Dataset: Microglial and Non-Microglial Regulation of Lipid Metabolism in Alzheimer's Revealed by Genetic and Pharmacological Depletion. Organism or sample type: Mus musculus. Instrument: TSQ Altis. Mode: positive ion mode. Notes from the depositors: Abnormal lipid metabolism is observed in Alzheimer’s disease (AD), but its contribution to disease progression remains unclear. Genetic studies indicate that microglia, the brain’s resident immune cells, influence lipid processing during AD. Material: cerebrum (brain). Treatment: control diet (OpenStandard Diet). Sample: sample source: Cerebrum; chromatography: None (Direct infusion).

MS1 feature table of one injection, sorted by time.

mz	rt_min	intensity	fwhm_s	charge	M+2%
725.5	0.05	7.9e5	4	-	-
698.4	0.05	6.8e5	4	-	-
760.6	0.10	4.8e6	4	-	-
964.4	0.10	1.7e5	54	-	-
599.9	0.12	3.9e5	6	-	-
730.0	0.12	2.1e5	6	-	-
645.0	0.13	4.0e5	6	-	-
636.8	0.13	1.3e5	7	-	-
926.2	0.15	1.7e5	35	-	-
958.7	0.15	1.7e5	53	-	-
908.8	0.15	1.4e5	13	-	-
880.5	0.17	4.1e5	4	-	-
862.8	0.17	1.8e5	12	-	-
976.0	0.17	1.6e5	18	1	-
954.3	0.17	1.6e5	21	-	-
896.0	0.17	1.3e5	7	-	-
673.7	0.18	5.1e5	11	-	-
827.1	0.18	2.5e5	10	-	-
622.8	0.18	2.2e5	9	-	-
934.5	0.18	1.8e5	11	-	-
753.0	0.20	4.3e5	8	-	-
538.4	0.20	2.5e5	27	-	-
831.2	0.20	2.4e5	9	-	-
987.8	0.20	2.2e5	36	-	-
608.0	0.20	2.2e5	10	-	-
943.8	0.20	2.2e5	10	-	-
933.0	0.20	1.7e5	26	-	-
578.6	0.20	1.3e5	8	-	-
665.8	0.22	2.4e5	10	-	-
715.7	0.23	9.4e5	9	-	-
571.3	0.23	4.1e5	34	-	-
964.9	0.23	1.4e5	17	-	-
992.2	0.23	1.3e5	9	-	-
887.5	0.25	5.2e5	8	1	-
886.8	0.25	3.2e5	13	-	-
555.0	0.25	2.7e5	11	-	-
854.1	0.25	2.3e5	10	1	-
945.8	0.25	1.9e5	12	-	-
872.4	0.25	1.7e5	13	-	-
955.2	0.25	1.5e5	8	-	-
